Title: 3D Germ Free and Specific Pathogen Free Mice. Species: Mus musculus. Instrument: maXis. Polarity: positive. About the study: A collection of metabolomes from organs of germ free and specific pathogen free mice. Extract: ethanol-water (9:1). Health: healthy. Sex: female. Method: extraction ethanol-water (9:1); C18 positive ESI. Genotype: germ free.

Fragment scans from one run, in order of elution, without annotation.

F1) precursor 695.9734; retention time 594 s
203.1269 Th / 100
200.1217 Th / 94
258.1612 Th / 64
87.0442 Th / 60
663.4485 Th / 53
565.2756 Th / 36
206.1395 Th / 36
691.9711 Th / 35
186.1253 Th / 35
271.2586 Th / 34
229.1466 Th / 31
665.4446 Th / 31
227.1258 Th / 30
232.2169 Th / 30

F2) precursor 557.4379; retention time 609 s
557.4364 Th / 100
342.7689 Th / 12
224.0238 Th / 10
458.4220 Th / 10
423.1714 Th / 10
507.8402 Th / 9
317.2431 Th / 9
486.9953 Th / 9
109.1021 Th / 9
264.8666 Th / 9
327.1407 Th / 8
173.1826 Th / 8
284.8109 Th / 8
389.3426 Th / 8

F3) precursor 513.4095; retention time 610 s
513.4117 Th / 100
148.0326 Th / 12
89.0620 Th / 12
180.1123 Th / 12
372.8206 Th / 11
134.0264 Th / 11
510.5677 Th / 11
107.9694 Th / 11
210.2035 Th / 11
426.8050 Th / 11
464.6915 Th / 10
273.7953 Th / 10
242.8504 Th / 10
311.2957 Th / 10

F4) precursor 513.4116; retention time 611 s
513.4099 Th / 100
85.0999 Th / 13
200.0206 Th / 11
123.1126 Th / 10
184.0793 Th / 10
261.8148 Th / 10
354.3322 Th / 10
511.4478 Th / 10
134.0146 Th / 10
319.3032 Th / 10
319.8007 Th / 10
373.1774 Th / 9
118.9814 Th / 9
176.9461 Th / 9

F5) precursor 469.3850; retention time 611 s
469.3823 Th / 100
467.8199 Th / 14
133.0820 Th / 10
171.1116 Th / 10
386.9807 Th / 10
272.9568 Th / 9
429.2941 Th / 8
162.8994 Th / 8
349.3285 Th / 8
425.2878 Th / 8
349.9381 Th / 7
401.3456 Th / 7
300.7927 Th / 7
177.1101 Th / 7

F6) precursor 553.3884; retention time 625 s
553.3916 Th / 100
551.6314 Th / 74
550.6267 Th / 73
295.2709 Th / 34
499.3546 Th / 19
502.3354 Th / 19
97.1015 Th / 15
249.0535 Th / 15
162.0505 Th / 15
184.8973 Th / 14
512.3649 Th / 14
313.2860 Th / 14
253.8954 Th / 14
181.9467 Th / 13

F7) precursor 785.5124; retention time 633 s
785.5119 Th / 100
200.1190 Th / 45
184.0747 Th / 39
258.1611 Th / 32
783.0317 Th / 31
87.0429 Th / 28
233.1690 Th / 18
229.1404 Th / 18
782.5750 Th / 17
354.2353 Th / 15
781.5457 Th / 15
253.7628 Th / 14
284.8176 Th / 13
145.0870 Th / 13

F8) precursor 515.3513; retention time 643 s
515.3569 Th / 100
513.4217 Th / 17
469.1540 Th / 16
329.1139 Th / 15
121.9860 Th / 14
139.0783 Th / 14
286.8239 Th / 13
162.0760 Th / 13
249.0350 Th / 13
256.2641 Th / 13
411.2626 Th / 13
104.9971 Th / 12
209.8030 Th / 12
341.1147 Th / 11

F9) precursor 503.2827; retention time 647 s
503.2789 Th / 100
458.2796 Th / 29
371.1637 Th / 28
457.2669 Th / 21
184.8954 Th / 21
253.8702 Th / 20
140.0669 Th / 19
273.1736 Th / 19
242.9522 Th / 18
159.1185 Th / 18
401.2101 Th / 17
252.8688 Th / 16
498.1520 Th / 16
241.0967 Th / 15

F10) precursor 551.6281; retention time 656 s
551.6271 Th / 100
226.9460 Th / 31
418.9740 Th / 23
266.8210 Th / 22
298.3475 Th / 19
186.9576 Th / 18
205.0819 Th / 18
262.2526 Th / 18
383.1777 Th / 17
417.2492 Th / 17
544.3889 Th / 17
365.1264 Th / 17
530.3526 Th / 17
184.8902 Th / 16

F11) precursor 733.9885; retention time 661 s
184.0730 Th / 100
733.9904 Th / 99
157.1200 Th / 49
177.1136 Th / 42
206.1362 Th / 34
233.1722 Th / 29
215.1574 Th / 22
287.1805 Th / 20
101.0946 Th / 20
387.9900 Th / 20
574.3853 Th / 20
254.9418 Th / 19
99.0781 Th / 19
337.2118 Th / 18

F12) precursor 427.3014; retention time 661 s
427.3019 Th / 100
158.9630 Th / 19
149.1350 Th / 18
425.3601 Th / 17
311.2101 Th / 15
420.8595 Th / 15
90.9766 Th / 14
176.0639 Th / 14
158.9831 Th / 13
388.8206 Th / 13
361.0692 Th / 12
185.1245 Th / 12
215.1778 Th / 11
143.9994 Th / 11

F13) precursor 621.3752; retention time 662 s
313.1833 Th / 100
553.3840 Th / 92
619.3697 Th / 45
619.4437 Th / 30
554.3905 Th / 28
263.1943 Th / 21
314.1848 Th / 19
267.0969 Th / 16
115.0231 Th / 16
171.0986 Th / 16
420.7987 Th / 16
483.8155 Th / 15
487.3812 Th / 15
271.0555 Th / 14

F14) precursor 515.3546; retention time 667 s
515.3562 Th / 100
315.1824 Th / 19
90.0628 Th / 17
396.4034 Th / 15
118.9686 Th / 14
213.0113 Th / 14
257.2638 Th / 14
181.1008 Th / 14
471.3183 Th / 14
299.1921 Th / 13
162.0534 Th / 13
336.8329 Th / 13
205.9227 Th / 13
513.4780 Th / 13

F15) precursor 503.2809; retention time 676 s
503.2825 Th / 100
457.2787 Th / 22
501.3760 Th / 16
236.9939 Th / 16
299.1609 Th / 15
445.2808 Th / 14
91.0028 Th / 14
213.0778 Th / 13
438.2126 Th / 13
184.8872 Th / 13
147.9938 Th / 12
399.2275 Th / 12
162.0482 Th / 12
241.1123 Th / 12

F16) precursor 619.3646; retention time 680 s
619.3660 Th / 100
616.6000 Th / 29
617.4188 Th / 19
314.9911 Th / 16
216.9213 Th / 16
422.2306 Th / 14
140.0691 Th / 13
311.0136 Th / 13
385.2279 Th / 13
343.9838 Th / 13
385.1836 Th / 13
198.9955 Th / 12
617.5562 Th / 12
573.3588 Th / 12

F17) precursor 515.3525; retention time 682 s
515.3557 Th / 100
513.4237 Th / 24
283.0287 Th / 21
326.2924 Th / 18
185.8917 Th / 14
177.9709 Th / 13
471.2356 Th / 13
162.9958 Th / 13
252.8703 Th / 13
118.0898 Th / 13
265.1899 Th / 12
273.2459 Th / 12
411.2784 Th / 12
174.9921 Th / 12

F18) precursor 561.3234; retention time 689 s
559.5173 Th / 100
561.3250 Th / 70
559.3785 Th / 52
226.9548 Th / 19
484.4491 Th / 15
197.0794 Th / 15
545.7844 Th / 14
309.1724 Th / 14
323.0864 Th / 13
220.0100 Th / 13
219.0969 Th / 13
536.9274 Th / 13
520.9995 Th / 12
310.3374 Th / 12

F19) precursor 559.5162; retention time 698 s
559.5170 Th / 100
515.3219 Th / 25
119.0119 Th / 15
107.9714 Th / 15
357.1459 Th / 15
90.9754 Th / 14
422.8482 Th / 14
89.0601 Th / 13
469.3133 Th / 13
513.4550 Th / 13
541.2390 Th / 13
315.2104 Th / 13
193.0070 Th / 12
557.4517 Th / 12

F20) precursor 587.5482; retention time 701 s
587.5497 Th / 100
90.9758 Th / 19
575.1639 Th / 18
158.9624 Th / 17
481.8248 Th / 14
162.0485 Th / 13
206.9368 Th / 13
323.9492 Th / 12
513.7309 Th / 12
176.0592 Th / 12
216.9609 Th / 12
282.0471 Th / 11
111.0063 Th / 11
565.8862 Th / 11

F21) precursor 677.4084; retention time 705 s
677.4073 Th / 100
470.8133 Th / 16
200.9581 Th / 14
226.9730 Th / 13
496.4105 Th / 13
608.4053 Th / 13
134.9853 Th / 13
177.0520 Th / 13
617.3272 Th / 12
254.9990 Th / 12
585.1987 Th / 12
135.0034 Th / 11
303.2284 Th / 11
143.0446 Th / 11

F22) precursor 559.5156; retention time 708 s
559.5157 Th / 100
457.2721 Th / 25
226.9502 Th / 24
90.9753 Th / 18
515.5337 Th / 18
158.9622 Th / 17
177.0150 Th / 17
218.9267 Th / 16
536.3665 Th / 16
213.0025 Th / 16
216.9195 Th / 16
252.9685 Th / 15
459.0265 Th / 15
524.3088 Th / 15

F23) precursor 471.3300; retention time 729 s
471.3297 Th / 100
158.9854 Th / 16
172.1139 Th / 16
309.1932 Th / 15
469.3834 Th / 15
200.9632 Th / 14
130.0856 Th / 13
202.9661 Th / 13
242.2738 Th / 13
268.8243 Th / 13
403.3629 Th / 13
315.1957 Th / 12
168.9883 Th / 12
232.1679 Th / 12

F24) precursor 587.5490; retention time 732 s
587.5471 Th / 100
216.9217 Th / 28
162.9963 Th / 15
585.5352 Th / 13
465.9228 Th / 9
226.9516 Th / 9
163.0547 Th / 9
185.9645 Th / 9
311.2883 Th / 9
178.0695 Th / 9
297.0714 Th / 9
387.2321 Th / 9
233.1148 Th / 8
243.2846 Th / 8

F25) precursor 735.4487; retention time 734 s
735.4482 Th / 100
226.9525 Th / 51
200.9552 Th / 22
601.3408 Th / 17
732.6052 Th / 17
87.0437 Th / 16
317.7673 Th / 16
482.9766 Th / 16
179.1877 Th / 16
192.0363 Th / 16
311.8351 Th / 16
185.0760 Th / 16
423.7727 Th / 16
732.5299 Th / 16

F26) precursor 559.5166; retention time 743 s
559.5126 Th / 100
515.3218 Th / 35
158.9630 Th / 15
226.9524 Th / 14
478.2915 Th / 14
90.9781 Th / 13
515.2402 Th / 13
162.9948 Th / 13
348.9869 Th / 13
209.0377 Th / 12
426.1411 Th / 12
263.0901 Th / 12
379.2653 Th / 12
49.9588 Th / 11

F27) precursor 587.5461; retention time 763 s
587.5492 Th / 100
585.5354 Th / 20
218.9151 Th / 20
226.9526 Th / 18
541.2609 Th / 16
380.9891 Th / 16
246.7684 Th / 15
193.0094 Th / 14
208.8878 Th / 13
253.8761 Th / 13
321.1453 Th / 13
334.2430 Th / 13
437.1794 Th / 13
450.8467 Th / 12

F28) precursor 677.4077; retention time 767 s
677.4067 Th / 100
216.9178 Th / 25
250.9392 Th / 17
645.7131 Th / 16
345.2126 Th / 16
553.4130 Th / 16
530.4980 Th / 16
409.9970 Th / 16
480.7937 Th / 16
311.1889 Th / 15
247.0466 Th / 15
124.0871 Th / 15
347.2765 Th / 15
472.9541 Th / 15

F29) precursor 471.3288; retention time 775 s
471.3289 Th / 100
469.3867 Th / 24
200.9806 Th / 16
107.9694 Th / 15
208.9459 Th / 15
135.0015 Th / 15
175.0318 Th / 14
280.9594 Th / 14
287.0496 Th / 12
379.3197 Th / 12
337.8551 Th / 11
74.1069 Th / 11
96.9215 Th / 11
425.3333 Th / 11

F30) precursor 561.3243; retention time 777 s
561.3223 Th / 100
559.3808 Th / 53
559.5085 Th / 43
226.9608 Th / 21
515.3202 Th / 18
358.1931 Th / 17
173.0386 Th / 14
559.1993 Th / 14
559.5787 Th / 14
374.9148 Th / 13
206.0907 Th / 12
456.9884 Th / 11
557.0906 Th / 11
165.1117 Th / 11

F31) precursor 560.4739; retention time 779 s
457.2763 Th / 100
117.0896 Th / 87
105.0725 Th / 81
516.3266 Th / 76
85.1017 Th / 71
515.3201 Th / 70
516.3959 Th / 69
536.3571 Th / 66
538.4399 Th / 66
139.0713 Th / 62
143.0160 Th / 58
557.3519 Th / 58
507.3204 Th / 54
295.0150 Th / 53

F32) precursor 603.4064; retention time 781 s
537.3960 Th / 100
538.3966 Th / 55
603.4104 Th / 49
601.4646 Th / 24
90.0588 Th / 21
177.1045 Th / 18
531.3359 Th / 18
539.4051 Th / 16
190.8009 Th / 16
601.2173 Th / 14
475.3344 Th / 14
535.9417 Th / 14
158.9904 Th / 14
329.2141 Th / 14

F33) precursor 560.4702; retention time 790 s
226.9457 Th / 100
216.9225 Th / 77
143.0114 Th / 72
515.3149 Th / 64
287.9664 Th / 61
331.9148 Th / 57
228.0014 Th / 56
218.9208 Th / 52
533.0754 Th / 52
99.0804 Th / 51
555.1739 Th / 50
135.0015 Th / 50
513.3742 Th / 50
387.2040 Th / 49

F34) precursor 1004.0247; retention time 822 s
943.9932 Th / 100
540.6274 Th / 22
944.9938 Th / 20
820.5351 Th / 16
213.9953 Th / 14
507.2074 Th / 14
746.7622 Th / 13
648.7622 Th / 13
243.8760 Th / 13
231.9104 Th / 12
884.9454 Th / 12
319.9210 Th / 12
296.9090 Th / 12
525.8242 Th / 11

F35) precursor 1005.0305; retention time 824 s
943.9924 Th / 100
945.0147 Th / 14
812.9684 Th / 13
555.8472 Th / 13
261.8948 Th / 12
563.1493 Th / 12
999.2578 Th / 11
262.9220 Th / 10
228.8962 Th / 10
921.9888 Th / 10
945.9799 Th / 10
191.0069 Th / 10
308.9381 Th / 10
179.0942 Th / 9
